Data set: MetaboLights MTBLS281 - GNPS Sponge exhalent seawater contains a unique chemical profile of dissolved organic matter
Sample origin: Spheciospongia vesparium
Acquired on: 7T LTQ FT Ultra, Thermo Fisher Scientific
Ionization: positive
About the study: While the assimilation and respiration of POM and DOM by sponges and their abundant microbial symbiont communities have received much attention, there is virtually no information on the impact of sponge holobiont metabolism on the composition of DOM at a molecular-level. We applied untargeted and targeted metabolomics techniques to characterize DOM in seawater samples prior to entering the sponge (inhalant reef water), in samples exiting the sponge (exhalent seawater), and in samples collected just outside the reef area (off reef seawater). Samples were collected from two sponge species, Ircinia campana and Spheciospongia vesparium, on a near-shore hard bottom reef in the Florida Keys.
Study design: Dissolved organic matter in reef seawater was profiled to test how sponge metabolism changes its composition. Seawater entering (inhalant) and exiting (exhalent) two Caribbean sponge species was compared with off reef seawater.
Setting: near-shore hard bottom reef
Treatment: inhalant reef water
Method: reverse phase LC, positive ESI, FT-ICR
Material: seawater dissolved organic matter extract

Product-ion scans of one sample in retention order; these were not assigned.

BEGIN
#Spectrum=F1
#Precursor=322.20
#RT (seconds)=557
130.104/26
138.036/30
154.067/31
219.994/27
244.184/24
248.055/27
252.173/31
258.179/38
262.213/137
276.130/261
277.018/42
278.129/82
279.260/24
286.094/81
287.059/26
290.092/39
304.125/1000
304.977/121
END

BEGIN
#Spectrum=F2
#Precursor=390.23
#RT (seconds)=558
220.143/40
232.160/87
286.192/43
300.366/30
304.102/76
326.206/29
328.241/80
330.115/49
332.095/1000
344.124/97
345.130/44
346.120/245
347.232/49
354.046/85
355.214/45
358.098/49
372.118/914
373.036/216
END

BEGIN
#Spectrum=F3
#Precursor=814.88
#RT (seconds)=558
586.753/99
727.238/152
734.301/172
744.269/84
750.410/91
752.454/99
753.066/84
762.237/79
766.333/166
770.135/423
771.068/123
778.324/322
779.139/305
787.155/94
796.083/1000
797.122/533
798.054/99
805.223/160
END

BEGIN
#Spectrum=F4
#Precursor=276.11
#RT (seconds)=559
159.036/52
164.886/38
174.993/40
189.066/49
213.017/174
217.021/40
220.117/37
229.185/93
230.209/223
231.109/58
232.061/104
240.051/52
241.097/43
244.133/42
248.077/85
257.093/98
258.060/1000
259.018/281
END

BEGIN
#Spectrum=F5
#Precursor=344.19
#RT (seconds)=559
148.027/1000
243.114/174
244.165/20
282.249/27
284.244/55
285.098/36
298.136/66
299.179/33
300.162/75
301.054/23
308.179/67
309.043/25
313.152/21
316.246/24
325.190/56
326.186/644
327.094/168
335.116/23
END

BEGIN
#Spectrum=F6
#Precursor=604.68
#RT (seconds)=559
487.156/29
525.230/43
542.163/101
543.251/110
544.065/49
551.143/44
558.189/60
559.076/63
560.196/143
561.241/197
568.148/161
569.180/131
570.180/38
572.232/73
586.248/1000
587.112/794
588.209/72
595.249/123
END

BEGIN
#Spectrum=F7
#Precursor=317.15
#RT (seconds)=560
213.218/59
214.072/83
243.189/36
253.235/54
257.063/116
258.131/168
259.181/62
271.227/94
273.198/148
281.127/72
285.011/86
286.288/45
289.290/52
299.086/1000
300.077/135
308.210/48
308.847/43
317.145/933
END

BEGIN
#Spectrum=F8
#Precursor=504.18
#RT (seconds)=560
403.400/32
440.342/65
442.193/59
443.262/38
444.091/57
450.983/41
457.549/37
458.129/81
459.472/44
460.301/153
468.141/109
468.879/124
472.221/81
485.288/168
486.244/1000
487.158/232
494.732/53
495.273/50
END

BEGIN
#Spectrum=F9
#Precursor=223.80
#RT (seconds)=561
120.987/63
152.992/54
163.099/238
164.163/67
165.072/140
166.972/86
176.961/227
178.122/98
179.082/69
179.992/114
181.174/77
182.844/45
191.045/44
195.085/132
196.193/77
205.108/825
206.069/1000
207.124/150
END

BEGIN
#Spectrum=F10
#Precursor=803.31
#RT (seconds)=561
551.405/55
572.117/55
716.981/42
723.322/53
741.026/120
749.020/82
757.069/48
758.546/66
759.169/81
767.086/286
768.309/64
774.075/51
780.751/44
781.399/118
784.397/112
785.166/1000
786.252/149
793.599/72
END

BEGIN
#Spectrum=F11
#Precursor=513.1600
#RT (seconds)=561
385.187/34
426.301/38
433.042/42
441.455/39
450.220/50
451.386/41
453.226/64
467.106/107
468.230/73
469.256/179
470.135/36
477.267/262
478.180/45
481.209/42
494.343/344
495.172/1000
496.226/269
503.578/63
END

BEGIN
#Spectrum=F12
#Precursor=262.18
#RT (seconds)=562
148.109/42
162.093/47
174.188/68
175.121/73
178.099/108
188.101/174
189.086/48
193.118/39
202.152/104
203.128/100
206.108/50
216.095/119
218.085/131
220.067/121
230.173/39
234.123/66
244.108/1000
245.084/122
END

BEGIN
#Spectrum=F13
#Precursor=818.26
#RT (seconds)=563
522.602/65
555.661/56
560.215/41
638.730/47
738.497/71
756.211/74
771.920/125
772.851/74
774.300/132
782.063/134
783.059/55
785.929/41
786.644/65
795.456/59
799.174/59
800.167/1000
801.197/132
805.674/48
END

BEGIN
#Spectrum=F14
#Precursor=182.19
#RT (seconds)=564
83.007/58
100.005/1000
123.132/24
136.048/36
138.140/20
139.989/102
149.939/23
154.112/42
164.001/195
165.015/35
END

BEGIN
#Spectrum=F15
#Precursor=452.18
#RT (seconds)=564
203.054/52
218.232/160
286.174/59
332.168/102
389.250/73
390.132/518
391.212/154
398.169/91
405.171/64
406.163/126
407.327/92
408.177/323
409.075/135
416.179/182
433.183/338
434.133/1000
435.134/254
442.954/63
END

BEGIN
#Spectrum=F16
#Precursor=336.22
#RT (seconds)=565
152.132/28
262.141/62
272.078/37
274.067/51
276.095/102
277.020/39
290.112/137
290.981/45
292.232/142
293.024/57
294.258/42
300.062/98
301.095/41
304.128/43
308.159/62
318.161/1000
319.078/181
326.903/64
END

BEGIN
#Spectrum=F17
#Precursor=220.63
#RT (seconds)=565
149.882/59
151.102/55
160.095/59
161.046/124
164.060/78
174.021/130
175.160/245
176.114/132
177.117/425
177.975/150
178.994/157
188.044/70
192.070/209
193.013/164
202.008/1000
203.024/849
204.112/108
211.849/65
END

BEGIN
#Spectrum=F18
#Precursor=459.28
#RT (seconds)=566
132.947/57
176.966/90
221.077/47
371.204/84
397.100/75
398.186/49
400.016/41
413.051/95
413.884/83
415.151/212
416.148/80
423.124/113
424.101/58
427.098/40
440.240/325
441.122/1000
442.101/333
449.946/71
END

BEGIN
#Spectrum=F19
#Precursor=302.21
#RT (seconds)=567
161.090/68
174.045/202
200.060/207
216.108/67
229.158/80
232.171/75
242.151/143
244.222/647
256.146/248
257.027/100
258.253/198
259.162/97
260.189/78
270.151/69
274.186/101
283.153/69
284.093/1000
285.062/316
END

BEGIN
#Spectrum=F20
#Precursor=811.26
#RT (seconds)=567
621.018/57
651.298/72
682.144/75
701.107/62
749.329/161
765.173/118
766.333/62
767.226/107
769.919/60
775.405/88
776.280/103
779.177/135
788.640/102
792.079/60
793.049/1000
794.180/125
801.886/80
802.648/87
END

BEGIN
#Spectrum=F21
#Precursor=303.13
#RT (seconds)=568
174.090/110
199.081/66
200.012/113
242.096/66
243.157/96
244.103/558
245.070/104
246.259/89
256.093/108
257.060/184
258.103/161
259.134/148
260.114/96
261.230/137
271.112/67
284.224/459
285.052/1000
286.033/145
END

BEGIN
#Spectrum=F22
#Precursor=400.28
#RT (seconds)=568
172.044/145
183.126/45
201.074/56
229.040/334
247.131/37
260.154/320
292.288/45
338.226/51
340.144/50
354.061/144
355.249/101
356.156/112
357.204/40
364.177/134
365.093/63
368.131/54
382.188/1000
383.062/235
END

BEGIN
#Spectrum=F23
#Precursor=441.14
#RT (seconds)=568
361.104/42
369.087/51
378.300/163
379.272/109
382.244/53
386.172/43
395.143/146
396.176/138
397.191/186
398.171/69
404.170/95
405.122/185
406.128/66
408.901/67
422.278/598
423.102/1000
424.150/234
432.004/49
END

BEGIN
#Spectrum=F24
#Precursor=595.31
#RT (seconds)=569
278.178/34
398.138/33
515.150/36
533.326/48
534.185/41
541.314/35
549.137/67
550.242/39
551.224/173
552.204/53
559.124/183
560.155/33
563.197/43
573.255/39
576.618/119
577.216/787
578.202/1000
586.296/40
END

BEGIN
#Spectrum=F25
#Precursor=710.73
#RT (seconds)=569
566.362/50
631.077/93
637.999/71
648.105/60
649.266/79
655.874/53
666.294/175
667.260/197
674.142/125
674.972/115
676.422/71
677.993/81
682.186/70
692.106/1000
692.689/198
693.214/692
701.166/133
701.899/61
END

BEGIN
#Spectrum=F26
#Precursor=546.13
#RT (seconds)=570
466.261/22
482.065/22
492.051/23
500.174/58
501.275/56
502.266/65
509.132/21
510.142/89
510.947/25
514.268/25
527.228/205
528.144/1000
529.104/116
END

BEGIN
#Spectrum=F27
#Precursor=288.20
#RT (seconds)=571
134.014/69
172.090/89
175.037/24
186.118/21
198.114/51
200.119/293
214.124/58
228.090/57
232.145/26
242.131/559
243.151/72
244.160/80
246.152/26
252.200/31
256.117/43
260.240/21
270.131/1000
271.126/119
END

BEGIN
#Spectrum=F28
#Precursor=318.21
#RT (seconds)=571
172.067/63
176.017/123
214.108/526
216.132/43
218.242/47
232.236/94
256.015/75
258.190/103
259.122/77
260.146/88
272.119/187
274.153/137
274.997/60
282.056/115
286.238/64
290.110/71
300.123/1000
301.055/265
END

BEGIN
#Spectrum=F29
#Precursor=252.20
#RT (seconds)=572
99.986/36
133.047/43
160.850/61
175.121/39
189.133/45
191.989/56
193.136/45
199.243/52
205.052/59
206.142/194
208.041/55
210.022/41
217.200/55
220.061/36
224.155/48
234.027/1000
235.196/129
252.198/945
END

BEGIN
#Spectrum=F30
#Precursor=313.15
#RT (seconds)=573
147.951/56
148.937/141
166.009/271
267.109/29
295.099/194
296.030/1000
END

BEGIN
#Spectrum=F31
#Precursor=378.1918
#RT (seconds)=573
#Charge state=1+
288.146/35
314.164/24
316.291/28
332.158/52
333.100/43
334.295/62
342.217/47
346.196/31
350.335/24
359.211/102
360.154/1000
361.167/253
END

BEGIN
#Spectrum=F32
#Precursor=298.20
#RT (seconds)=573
197.070/42
224.232/53
235.166/30
236.222/40
238.214/149
245.157/65
252.187/696
253.067/87
254.092/103
256.146/50
262.183/116
263.136/50
266.133/64
267.028/34
269.942/28
279.232/69
280.093/1000
281.089/264
END

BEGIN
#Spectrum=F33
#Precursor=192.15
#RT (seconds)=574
69.878/132
81.941/51
94.071/56
97.963/67
110.047/117
111.984/220
118.942/111
123.007/49
124.015/354
132.922/282
135.925/146
147.963/113
150.002/1000
162.986/60
163.958/73
174.050/336
175.175/281
177.160/310
END

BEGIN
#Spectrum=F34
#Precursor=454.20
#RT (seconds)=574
220.139/193
248.190/71
262.170/93
263.058/106
276.216/77
334.211/147
392.201/1000
393.165/227
408.071/60
409.212/60
410.146/507
411.229/143
418.200/260
419.140/80
422.149/63
435.246/187
436.140/833
437.166/225
END

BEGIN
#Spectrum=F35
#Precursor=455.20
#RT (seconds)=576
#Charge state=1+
220.107/347
248.167/73
262.117/120
263.096/123
276.160/104
334.240/229
392.172/1000
393.192/383
394.144/450
400.240/75
410.221/545
411.221/192
412.253/227
418.200/230
419.206/89
436.273/397
437.190/313
438.245/165
END

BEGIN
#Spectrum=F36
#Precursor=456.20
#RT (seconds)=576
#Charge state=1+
220.137/249
221.214/110
262.243/108
263.051/106
276.132/93
334.226/154
393.167/535
394.189/1000
395.180/158
410.149/123
411.247/374
412.186/463
413.296/114
418.291/140
419.211/155
437.248/333
438.208/835
439.198/203
END

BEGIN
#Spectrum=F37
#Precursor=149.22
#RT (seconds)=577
55.048/48
87.119/42
93.037/212
102.000/28
113.880/49
118.844/147
120.080/81
121.064/1000
121.932/162
131.041/676
131.879/56
133.887/236
142.898/399
END

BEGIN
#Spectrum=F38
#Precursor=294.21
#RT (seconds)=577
161.015/41
163.031/37
179.036/54
189.131/57
199.041/117
203.196/37
213.048/161
217.101/92
223.105/49
231.131/186
241.091/197
247.102/50
248.109/112
249.117/125
258.126/627
259.142/1000
276.127/462
277.038/131
END

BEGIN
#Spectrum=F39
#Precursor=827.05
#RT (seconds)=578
455.270/82
494.964/60
537.031/48
655.238/61
764.405/99
765.406/67
766.770/86
782.385/102
783.378/148
790.300/188
791.091/87
795.848/120
796.630/53
804.323/126
808.252/713
809.172/1000
810.271/66
817.842/48
END

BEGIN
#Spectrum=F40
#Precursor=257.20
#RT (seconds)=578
113.968/799
175.063/42
195.075/36
196.981/60
198.119/425
211.081/98
212.090/65
213.192/69
214.110/48
215.183/94
221.015/90
222.154/49
225.098/111
229.095/139
230.094/35
238.214/41
239.038/1000
240.117/866
END

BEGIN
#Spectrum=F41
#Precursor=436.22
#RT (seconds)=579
126.041/200
168.053/48
170.046/312
277.107/44
356.166/47
363.117/961
374.154/78
375.221/112
390.186/84
391.161/97
392.139/155
400.137/140
401.299/48
404.112/47
417.307/216
418.155/1000
419.144/216
427.381/45
END

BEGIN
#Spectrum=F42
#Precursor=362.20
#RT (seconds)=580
110.981/46
169.052/50
206.085/61
267.043/82
298.064/81
300.132/71
302.115/53
316.172/192
317.083/139
318.227/110
319.104/56
326.138/132
327.094/62
330.245/58
334.200/37
343.145/138
344.164/1000
345.090/266
END

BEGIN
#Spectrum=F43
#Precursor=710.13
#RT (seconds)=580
610.380/47
629.057/38
646.221/58
647.479/38
648.293/55
657.183/41
664.438/74
665.394/155
666.182/122
669.425/49
673.069/42
674.208/137
678.055/38
690.931/107
691.471/490
692.227/1000
693.173/183
700.459/66
END

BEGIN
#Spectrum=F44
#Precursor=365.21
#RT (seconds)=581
147.009/183
187.080/157
231.156/592
281.222/824
282.228/98
292.133/65
303.231/66
304.200/66
309.302/71
319.197/135
320.246/188
321.215/1000
322.203/154
329.231/139
333.137/66
346.225/471
347.157/989
348.146/794
END

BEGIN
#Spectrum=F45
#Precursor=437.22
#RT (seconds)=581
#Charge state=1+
126.018/252
143.106/75
168.136/70
169.964/422
171.030/76
311.255/68
363.057/659
364.150/411
375.213/212
376.328/250
391.158/112
392.220/143
393.211/77
401.125/137
405.191/72
418.306/431
419.135/1000
420.177/292
END

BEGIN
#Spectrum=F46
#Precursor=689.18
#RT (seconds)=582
600.419/47
606.925/49
626.315/120
627.201/72
642.338/54
643.165/47
644.294/128
645.106/171
645.665/58
652.303/67
653.224/321
654.260/57
669.738/46
670.310/583
671.173/1000
672.247/104
679.238/142
680.009/99
END

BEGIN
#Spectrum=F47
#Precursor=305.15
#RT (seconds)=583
189.057/39
205.097/1000
206.087/51
217.014/46
231.061/44
245.147/90
246.100/61
259.276/223
260.159/78
261.167/105
269.101/56
275.126/212
277.099/76
286.224/199
287.124/917
288.126/99
295.686/45
305.151/426
END

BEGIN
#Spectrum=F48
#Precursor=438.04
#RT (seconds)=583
169.959/63
238.182/237
265.109/70
266.112/63
293.214/63
310.107/151
311.067/995
364.286/122
374.156/48
375.240/49
376.284/231
392.106/151
393.137/96
394.255/113
402.171/121
419.200/744
420.139/1000
421.059/79
END

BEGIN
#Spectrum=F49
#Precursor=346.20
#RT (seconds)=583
217.968/34
232.168/37
246.156/35
274.305/34
282.059/49
284.156/71
286.307/84
300.059/291
301.092/114
302.122/232
303.219/63
310.385/154
313.870/39
318.110/218
327.163/51
328.165/1000
329.038/284
336.889/55
END

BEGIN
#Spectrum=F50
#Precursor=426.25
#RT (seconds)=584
182.061/25
318.369/22
336.221/26
346.097/32
348.091/22
364.239/112
366.292/25
380.137/54
381.152/25
382.293/164
383.131/28
390.248/166
391.110/37
394.179/26
407.254/34
408.197/1000
409.180/279
417.259/28
END

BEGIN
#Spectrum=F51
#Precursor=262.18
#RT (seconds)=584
188.216/31
190.103/56
192.056/287
193.095/35
202.088/72
204.178/44
205.199/35
206.202/44
216.203/146
217.160/43
218.123/95
219.084/56
220.028/166
230.170/140
234.200/75
244.092/1000
245.127/275
247.179/45
END

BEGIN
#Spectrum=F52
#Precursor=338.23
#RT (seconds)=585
235.189/28
249.962/27
267.122/30
270.267/30
276.203/37
278.062/58
279.120/26
292.177/148
293.135/59
294.155/134
295.157/42
302.238/209
303.127/39
306.293/97
310.143/26
320.189/1000
321.222/371
329.115/36
END

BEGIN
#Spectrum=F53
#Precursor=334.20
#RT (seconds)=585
136.010/69
163.930/22
180.115/27
181.994/41
260.245/33
270.155/73
271.104/27
272.247/43
274.072/65
288.134/138
289.144/36
290.108/73
298.204/66
299.055/35
302.316/27
306.159/41
316.161/1000
316.986/179
END

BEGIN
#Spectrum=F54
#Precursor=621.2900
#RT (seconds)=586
245.009/29
259.128/46
303.136/47
304.069/79
426.126/184
500.334/64
559.136/99
560.279/83
577.326/91
578.274/37
584.864/67
585.393/44
586.220/37
589.246/33
602.280/61
603.276/1000
604.227/261
611.585/28
END

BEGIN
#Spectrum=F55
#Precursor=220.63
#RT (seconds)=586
126.168/115
149.139/48
159.076/49
161.057/85
161.879/82
164.025/64
174.112/107
175.126/171
176.105/123
177.167/132
178.143/159
179.011/152
188.924/52
192.023/126
193.035/231
202.083/868
203.032/1000
204.129/60
END

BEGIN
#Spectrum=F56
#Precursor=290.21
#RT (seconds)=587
174.144/42
176.061/114
190.128/42
204.163/731
218.072/37
226.140/37
230.191/48
231.112/45
244.082/214
245.117/69
246.099/106
247.059/87
248.090/56
255.134/59
258.067/85
262.100/90
272.085/1000
273.032/174
END

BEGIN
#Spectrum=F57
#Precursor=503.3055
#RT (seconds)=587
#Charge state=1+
176.894/97
221.149/60
264.900/71
353.279/56
397.206/55
415.261/87
439.211/45
441.075/65
443.053/77
457.390/53
458.336/64
459.171/303
467.216/136
468.171/106
471.206/46
485.099/1000
486.064/399
494.548/61
END

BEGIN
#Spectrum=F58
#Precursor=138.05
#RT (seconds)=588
81.992/37
93.005/25
94.057/37
97.038/209
109.998/137
110.920/25
119.915/1000
120.903/159
END

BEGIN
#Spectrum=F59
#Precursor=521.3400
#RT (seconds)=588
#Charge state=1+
416.266/38
441.068/69
459.176/62
460.388/33
461.115/38
467.042/28
471.269/29
475.144/61
476.351/47
477.198/97
478.207/28
485.070/165
485.591/29
486.181/67
489.164/37
503.180/927
504.225/1000
512.071/30
END

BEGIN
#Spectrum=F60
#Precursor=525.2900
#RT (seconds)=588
444.247/41
445.022/46
464.181/43
466.936/37
471.123/52
479.033/113
480.171/78
481.163/219
482.100/64
489.117/207
490.044/65
492.916/58
497.236/52
506.215/74
507.100/1000
508.097/318
515.810/110
516.624/36
END

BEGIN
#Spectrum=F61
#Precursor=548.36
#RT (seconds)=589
415.130/43
459.141/53
485.223/38
485.971/37
487.169/78
489.345/41
495.206/34
502.166/45
503.203/558
504.194/146
505.163/87
512.076/150
513.051/89
516.113/37
517.191/72
530.119/1000
531.170/362
538.875/87
END

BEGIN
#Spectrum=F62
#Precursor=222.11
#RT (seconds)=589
148.038/97
163.083/26
175.975/288
178.107/40
179.141/22
180.053/52
194.014/101
203.056/41
204.016/1000
204.984/58
END

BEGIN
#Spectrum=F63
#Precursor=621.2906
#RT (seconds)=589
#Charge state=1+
426.087/31
500.495/30
550.048/31
559.096/32
560.287/63
561.138/55
578.261/106
586.234/42
586.776/36
587.295/38
590.204/34
591.221/43
594.098/30
603.081/86
604.166/1000
605.187/190
612.609/56
613.266/45
END

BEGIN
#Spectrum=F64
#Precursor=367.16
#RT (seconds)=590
279.032/33
303.180/50
305.140/71
306.153/30
307.050/63
320.228/67
321.065/145
322.147/1000
323.128/153
324.370/30
330.062/38
331.108/92
335.093/39
339.281/46
348.231/348
349.075/806
350.168/109
358.344/50
END

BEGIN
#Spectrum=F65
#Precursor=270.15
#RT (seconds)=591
106.015/37
134.061/49
158.041/35
170.017/1000
171.182/40
184.056/125
196.021/59
198.157/51
202.046/129
208.040/87
210.083/295
211.081/43
224.140/479
226.134/203
234.095/410
242.113/184
252.166/790
253.051/34
END

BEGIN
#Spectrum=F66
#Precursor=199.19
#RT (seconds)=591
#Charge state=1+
80.959/82
83.100/76
92.916/56
96.978/47
111.023/59
115.007/58
122.057/46
139.041/77
142.949/55
149.165/137
153.022/157
157.098/116
157.857/195
163.148/107
167.000/57
171.157/172
181.025/1000
182.096/116
END

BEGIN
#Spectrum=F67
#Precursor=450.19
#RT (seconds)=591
250.105/77
288.116/57
300.078/72
312.016/81
330.189/112
380.255/76
386.246/57
388.211/88
396.144/96
404.204/131
405.218/101
406.332/166
414.035/219
415.142/62
422.297/67
431.226/233
432.169/1000
433.093/192
END

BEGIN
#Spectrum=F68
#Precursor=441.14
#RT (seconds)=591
218.106/49
361.434/53
377.277/85
378.169/208
379.194/117
380.330/138
394.202/64
395.051/125
396.284/158
397.193/118
398.236/62
404.200/96
405.145/158
410.126/196
413.239/65
422.334/904
423.139/1000
424.137/304
END

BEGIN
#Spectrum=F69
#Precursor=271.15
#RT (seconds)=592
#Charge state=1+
170.029/154
171.034/269
184.989/55
197.074/27
199.075/39
203.117/23
209.123/30
211.090/118
224.106/27
225.094/271
226.088/23
227.188/88
235.095/206
243.042/82
251.987/20
253.122/1000
254.091/30
END

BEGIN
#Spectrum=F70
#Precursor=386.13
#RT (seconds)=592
240.141/84
258.124/96
297.828/30
312.186/35
323.106/43
324.234/54
326.333/37
340.111/106
342.125/129
350.137/87
350.905/73
354.140/37
358.153/53
363.967/31
367.187/35
368.068/1000
368.966/152
377.124/44
END

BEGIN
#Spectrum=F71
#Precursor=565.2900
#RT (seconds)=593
483.031/32
493.295/42
503.245/78
504.206/46
505.195/36
511.599/41
519.210/42
520.254/40
521.257/156
522.175/79
529.207/127
529.856/35
533.158/56
534.225/36
546.272/213
547.115/1000
548.172/394
555.650/52
END

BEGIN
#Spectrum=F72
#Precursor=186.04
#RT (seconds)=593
59.931/25
125.892/224
126.892/69
128.016/20
130.065/41
137.964/80
140.102/78
141.996/85
144.020/276
153.898/219
156.008/36
158.193/62
167.987/1000
168.982/34
END

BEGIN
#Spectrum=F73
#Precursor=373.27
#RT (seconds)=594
109.920/22
138.050/67
155.991/127
188.080/1000
328.192/26
329.172/27
337.162/34
354.272/64
355.102/214
356.173/90
END

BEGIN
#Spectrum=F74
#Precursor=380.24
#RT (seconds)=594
162.115/124
174.097/64
180.064/620
192.014/41
194.083/41
210.132/243
316.158/63
318.194/47
320.240/64
334.130/110
335.244/53
336.153/156
344.232/106
345.274/60
348.127/40
352.286/39
362.169/1000
363.133/158
END
